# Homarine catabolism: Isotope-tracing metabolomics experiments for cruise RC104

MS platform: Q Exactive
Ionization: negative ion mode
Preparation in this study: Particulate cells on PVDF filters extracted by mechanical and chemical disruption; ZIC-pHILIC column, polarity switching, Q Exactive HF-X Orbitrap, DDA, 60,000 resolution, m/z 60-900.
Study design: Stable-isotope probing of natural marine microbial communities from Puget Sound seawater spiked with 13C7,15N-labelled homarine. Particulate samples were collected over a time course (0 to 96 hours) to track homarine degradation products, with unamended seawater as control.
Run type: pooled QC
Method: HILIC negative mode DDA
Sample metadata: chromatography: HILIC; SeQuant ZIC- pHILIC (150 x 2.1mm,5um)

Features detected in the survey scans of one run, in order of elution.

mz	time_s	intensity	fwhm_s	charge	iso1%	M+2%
135.0187	958	1.2e4	9	-	-	-
142.0399	959	1.8e4	30	-	-	-
102.9874	959	1.5e4	8	-	-	-
61.0360	960	4.0e4	31	-	-	-
263.9115	960	1.6e4	11	-	-	-
155.9993	961	2.8e4	131	-	-	-
257.9470	961	1.3e4	23	-	-	-
274.9215	961	1.3e4	9	-	-	-
160.9483	961	1.2e4	9	-	-	-
211.2790	963	3.7e4	20	-	-	-
118.0034	964	1.8e4	34	-	-	-
114.9327	964	1.3e4	80	-	-	-
211.7862	964	1.2e4	15	-	-	-
133.0589	965	2.4e4	23	-	-	-
123.0187	965	2.1e4	27	-	-	-
174.0663	965	1.6e4	42	-	-	-
157.0108	965	1.5e4	31	-	-	-
174.9401	967	3.5e4	56	-	-	-
138.0297	967	2.7e4	23	-	-	-
76.9867	967	2.0e4	34	-	-	-
164.0818	967	1.7e4	32	-	-	-
132.0191	967	1.6e4	46	-	-	-
228.0883	967	1.5e4	21	-	-	-
151.0614	968	1.4e4	19	-	-	-
254.9183	968	1.3e4	29	-	-	-
130.0398	969	8.6e4	46	-	-	-
107.0431	969	8.2e4	26	-	-	-
118.0398	969	7.8e4	32	-	-	-
120.0190	969	2.1e4	30	-	-	-
107.0366	969	1.8e4	32	-	-	-
158.0713	969	1.6e4	9	-	-	-
185.0825	969	1.5e4	27	-	-	-
139.9743	969	1.2e4	36	-	-	-
65.0132	971	9.6e4	22	-	-	-
163.0615	971	8.7e4	24	-	-	-
61.1150	971	8.1e4	18	-	-	-
133.0508	971	7.5e4	23	-	-	-
111.0551	971	5.7e4	39	-	-	-
147.0665	971	5.4e4	44	-	-	-
125.0344	971	5.1e4	22	-	-	-
212.8740	971	4.7e4	20	-	-	-
211.2787	971	4.5e4	9	-	-	-
149.0457	971	3.5e4	30	-	-	-
140.0453	971	2.7e4	17	-	-	-
160.0618	971	1.8e4	21	-	-	-
191.0931	971	1.7e4	27	-	-	-
225.0886	971	1.7e4	15	-	-	-
110.0234	971	1.5e4	23	-	-	-
115.0136	971	1.3e4	27	-	-	-
158.0461	971	1.3e4	5	-	-	-
138.0661	972	5.2e4	26	-	-	-
133.0395	972	3.1e4	16	-	-	-
172.0619	972	2.7e4	37	-	-	-
96.9103	972	2.2e4	11	-	-	-
89.0131	972	2.0e4	70	-	-	-
212.1228	972	1.8e4	26	-	-	-
206.1622	972	1.7e4	11	-	-	-
230.1042	972	1.4e4	12	-	-	-
147.0301	972	1.3e4	28	-	-	-
61.0016	972	1.3e4	9	-	-	-
107.0237	973	7.8e4	40	-	-	-
121.0394	973	5.7e4	26	-	-	-
162.0662	973	5.6e4	46	-	-	-
175.0616	973	5.4e4	25	-	-	-
186.0776	973	4.7e4	36	-	-	-
189.0772	973	4.5e4	17	-	-	-
93.0081	973	4.5e4	33	-	-	-
137.0344	973	4.3e4	33	-	-	-
119.0238	973	4.1e4	19	-	-	-
90.0084	973	3.7e4	13	-	-	-
187.0617	973	3.4e4	19	-	-	-
146.0348	973	2.7e4	17	-	-	-
161.0458	973	2.7e4	17	-	-	-
198.0778	973	2.7e4	22	-	-	-
165.0771	973	2.0e4	49	-	-	-
205.0726	973	1.9e4	22	-	-	-
201.0772	973	1.9e4	21	-	-	-
191.0566	973	1.6e4	38	-	-	-
76.0027	973	1.6e4	12	-	-	-
174.0775	973	1.6e4	21	-	-	-
115.0289	973	1.5e4	19	-	-	-
184.0620	973	1.4e4	23	-	-	-
61.0027	973	1.4e4	29	-	-	-
122.0711	973	1.3e4	8	-	-	-
264.9427	974	1.3e4	27	-	-	-
261.9127	974	1.2e4	22	-	-	-
117.0908	975	2.0e4	79	-	-	-
150.0662	977	9.3e4	30	-	-	-
110.0347	977	8.7e4	23	-	-	-
124.0504	977	7.5e4	53	-	-	-
171.0666	977	7.3e4	22	-	-	-
157.0509	977	7.0e4	30	-	-	-
159.0665	977	6.9e4	26	-	-	-
144.0556	977	4.4e4	41	-	-	-
96.0553	977	4.0e4	39	-	-	-
111.0187	977	3.9e4	41	-	-	-
160.0506	977	3.4e4	31	-	-	-
65.9972	977	3.4e4	33	-	-	-
161.0822	977	2.3e4	33	-	-	-
156.9384	977	2.3e4	8	-	-	-
216.0883	977	2.2e4	32	-	-	-
151.0502	977	2.1e4	10	-	-	-
156.0557	977	2.1e4	22	-	-	-
178.0613	977	2.1e4	21	-	-	-
135.0300	977	2.1e4	24	-	-	-
135.0664	977	1.9e4	53	-	-	-
69.0081	977	1.8e4	30	-	-	-
188.0569	977	1.7e4	26	-	-	-
67.0288	977	1.6e4	22	-	-	-
200.0932	977	1.3e4	17	-	-	-
169.0509	977	1.3e4	28	-	-	-
118.0077	977	1.3e4	21	-	-	-
203.0928	977	1.3e4	11	-	-	-
66.0084	978	4.1e4	22	-	-	-
113.0343	978	3.5e4	19	-	-	-
177.0772	978	3.5e4	26	-	-	-
114.0183	978	3.3e4	36	-	-	-
164.0455	978	2.5e4	7	-	-	-
104.0241	978	1.9e4	33	-	-	-
194.9050	978	1.6e4	62	-	-	-
340.9160	978	1.3e4	19	-	-	-
134.8934	978	1.2e4	14	-	-	-
222.9142	978	1.2e4	21	-	-	-
61.0171	979	7.0e4	6	-	-	-
200.9529	979	1.3e4	18	-	-	-
143.1066	983	3.5e4	311	-	-	-
138.9363	985	1.5e4	6	-	-	-
96.9693	985	1.4e4	11	-	-	-
161.0458	986	1.8e4	7	-	-	-
211.9115	987	4.4e4	5	-	-	-
212.2363	987	4.3e4	5	-	-	-
96.9693	989	1.4e4	13	-	-	-
131.0351	991	7.4e4	10	-	-	-
174.9401	991	3.5e4	43	-	-	-
190.0725	991	2.0e4	31	-	-	-
95.0601	991	1.7e4	58	-	-	-
115.0500	991	1.4e4	12	-	-	-
212.1229	992	2.1e4	46	-	-	-
61.0136	992	1.9e4	66	-	-	-
157.0105	992	1.5e4	11	-	-	-
134.9850	992	1.4e4	38	-	-	-
61.1150	993	9.3e4	20	-	-	-
211.2781	993	5.0e4	9	-	-	-
61.0361	993	3.3e4	27	-	-	-
200.9529	993	1.4e4	9	-	-	-
288.9576	994	1.6e4	60	-	-	-
154.0863	994	1.2e4	19	-	-	-
141.0002	995	7.6e4	116	-	-	-
300.9235	995	1.2e4	10	-	-	-
99.9244	997	3.3e4	45	-	-	-
206.1622	997	1.5e4	16	-	-	-
273.9248	997	1.3e4	28	-	-	-
271.9001	997	1.3e4	23	-	-	-
216.0758	997	1.2e4	15	-	-	-
212.1313	998	3.6e4	40	-	-	-
130.0399	1001	8.1e4	7	-	-	-
131.0351	1001	7.0e4	7	-	-	-
108.0190	1001	5.8e4	5	-	-	-
209.0086	1001	3.6e4	26	-	-	-
146.0349	1001	2.7e4	5	-	-	-
110.0428	1001	2.7e4	19	-	-	-
165.0183	1001	2.7e4	29	-	-	-
161.0458	1001	2.6e4	12	-	-	-
94.0033	1001	2.1e4	8	-	-	-
84.0189	1001	1.7e4	10	-	-	-
100.0027	1001	1.6e4	17	-	-	-
185.0824	1001	1.5e4	24	-	-	-
160.0618	1001	1.2e4	15	-	-	-
134.8934	1002	1.7e4	20	-	-	-
304.8861	1002	1.3e4	24	-	-	-
94.9917	1003	9.2e4	70	-	-	-
274.9089	1003	1.8e4	38	-	-	-
122.9663	1003	1.3e4	25	-	-	-
198.9553	1005	3.7e4	19	-	-	-
261.9128	1005	1.8e4	19	-	-	-
131.0350	1006	7.3e4	15	-	-	-
150.9583	1006	5.1e4	15	-	-	-
212.1306	1006	3.5e4	53	-	-	-
212.0187	1006	3.1e4	22	-	-	-
212.0266	1006	1.8e4	18	-	-	-
143.9145	1007	4.0e4	92	-	-	-
138.0184	1007	2.2e4	32	-	-	-
157.0105	1007	1.5e4	8	-	-	-
117.9274	1008	2.5e4	79	-	-	-
131.0814	1008	1.6e4	24	-	-	-
61.0047	1008	1.4e4	14	-	-	-
284.2673	1008	1.3e4	29	-	-	-
255.9113	1009	1.4e4	8	-	-	-
184.0620	1012	1.4e4	33	-	-	-
164.0819	1012	1.2e4	22	-	-	-
262.9012	1013	1.5e4	9	-	-	-
150.9583	1015	5.7e4	60	-	-	-
115.0500	1015	1.5e4	77	-	-	-
61.0360	1016	3.4e4	27	-	-	-
109.0758	1016	1.4e4	173	-	-	-
274.9444	1016	1.4e4	14	-	-	-
166.0533	1017	4.7e4	116	-	-	-
235.1208	1017	1.9e4	33	-	-	-
161.0458	1017	1.6e4	13	-	-	-
178.0613	1017	1.6e4	11	-	-	-
